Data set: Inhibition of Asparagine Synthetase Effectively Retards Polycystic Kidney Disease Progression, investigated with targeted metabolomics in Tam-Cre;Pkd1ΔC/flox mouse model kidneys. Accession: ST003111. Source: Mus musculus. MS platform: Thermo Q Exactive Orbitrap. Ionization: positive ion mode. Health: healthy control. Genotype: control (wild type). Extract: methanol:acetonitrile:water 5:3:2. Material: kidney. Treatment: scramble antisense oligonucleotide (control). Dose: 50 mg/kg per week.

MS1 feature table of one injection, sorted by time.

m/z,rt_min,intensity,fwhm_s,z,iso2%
177.032,0.65,1.7e6,1,-,-
655.136,0.65,1.4e6,1,-,-
331.070,0.65,1.3e6,1,-,-
106.050,0.65,1.3e6,1,-,-
220.968,0.65,8.0e5,1,-,-
198.053,0.65,7.5e5,1,-,-
201.054,0.65,7.5e5,1,-,-
219.026,0.65,6.9e5,2,-,-
375.164,0.65,6.7e5,1,-,-
273.018,0.65,6.5e5,1,-,-
546.096,0.65,5.9e5,1,-,-
414.007,0.65,5.6e5,1,-,-
473.166,0.65,5.5e5,1,-,-
125.000,0.65,5.2e5,1,-,-
437.044,0.65,5.2e5,1,-,-
88.039,0.65,5.1e5,1,-,-
119.084,0.65,5.0e5,3,-,-
489.115,0.65,4.9e5,1,-,-
156.518,0.65,4.4e5,1,-,-
546.126,0.65,4.4e5,1,-,-
140.506,0.65,4.0e5,1,-,-
310.057,0.65,3.5e5,1,-,-
309.130,0.65,3.4e5,1,-,-
215.049,0.65,3.4e5,1,-,-
425.045,0.65,3.0e5,1,-,-
241.031,0.65,3.0e5,1,-,-
165.976,0.65,3.0e5,1,-,-
214.553,0.65,2.6e5,1,-,-
165.524,0.65,2.5e5,1,-,-
214.051,0.66,2.2e6,1,-,-
114.066,0.66,2.0e6,1,-,-
84.045,0.66,1.7e6,1,-,-
508.140,0.66,1.6e6,1,-,-
427.096,0.66,1.6e6,1,-,-
523.048,0.66,1.5e6,1,-,-
633.154,0.66,1.5e6,1,-,-
284.080,0.66,1.4e6,2,-,-
273.075,0.66,1.3e6,1,-,-
76.076,0.66,9.0e5,1,-,-
215.070,0.66,7.8e5,1,-,-
131.053,0.66,7.4e5,1,-,-
176.103,0.66,7.2e5,1,-,-
562.059,0.66,6.8e5,1,-,-
176.128,0.66,5.7e5,1,-,-
383.125,0.66,5.6e5,1,-,-
247.140,0.66,5.6e5,1,-,-
267.041,0.66,5.6e5,1,-,-
376.051,0.66,5.5e5,1,-,-
259.059,0.66,4.9e5,1,-,-
191.103,0.66,4.9e5,1,-,-
195.003,0.66,4.6e5,1,-,-
159.076,0.66,3.6e5,1,-,-
304.956,0.66,3.2e5,1,-,-
420.072,0.66,2.8e5,1,-,-
244.095,0.66,2.7e5,1,-,-
178.071,0.66,2.6e5,1,-,-
108.012,0.66,2.6e5,1,-,-
268.085,0.66,2.5e5,2,-,-
213.026,0.66,2.5e5,1,-,-
323.145,0.66,2.2e5,1,-,-
447.068,0.66,2.1e5,1,-,-
87.044,0.66,2.1e5,2,-,-
115.087,0.66,1.7e5,2,-,-
449.076,0.66,1.2e5,1,-,-
223.064,0.66,1.1e5,2,-,-
389.180,0.66,1.2e6,1,-,-
74.060,0.66,8.5e5,1,-,-
288.075,0.66,8.5e5,2,-,-
205.068,0.66,5.3e5,1,-,-
129.066,0.66,4.6e5,1,-,-
253.032,0.66,3.4e5,1,-,-
484.117,0.66,2.9e5,1,-,-
276.119,0.66,1.4e6,1,1,-
205.082,0.66,8.8e5,1,-,-
119.086,0.66,5.2e5,2,-,-
121.065,0.66,5.2e5,2,-,-
324.059,0.66,4.8e5,2,-,-
87.081,0.66,2.7e5,1,-,-
297.082,0.66,1.6e5,2,-,-
138.055,0.67,1.6e6,1,-,-
542.069,0.67,1.5e6,1,-,-
789.132,0.67,1.3e6,1,-,-
395.069,0.67,1.1e6,1,-,-
73.791,0.67,8.1e5,1,-,-
122.027,0.67,7.7e5,2,-,-
80.050,0.67,3.6e5,2,-,-
143.082,0.67,3.5e5,2,-,-
365.105,0.67,2.1e5,2,-,-
370.052,0.67,1.0e6,1,-,-
159.051,0.67,6.7e5,1,-,-
121.072,0.67,5.9e5,1,-,-
310.113,0.67,2.0e5,1,-,-
349.067,0.68,1.0e6,1,-,-
175.108,0.68,8.7e5,1,-,-
144.102,0.68,7.2e5,2,-,-
292.114,0.68,5.2e5,1,-,-
263.124,0.68,4.7e5,1,-,-
605.174,0.68,4.2e5,2,-,-
696.117,0.68,3.7e5,2,-,-
247.042,0.68,3.0e5,2,-,-
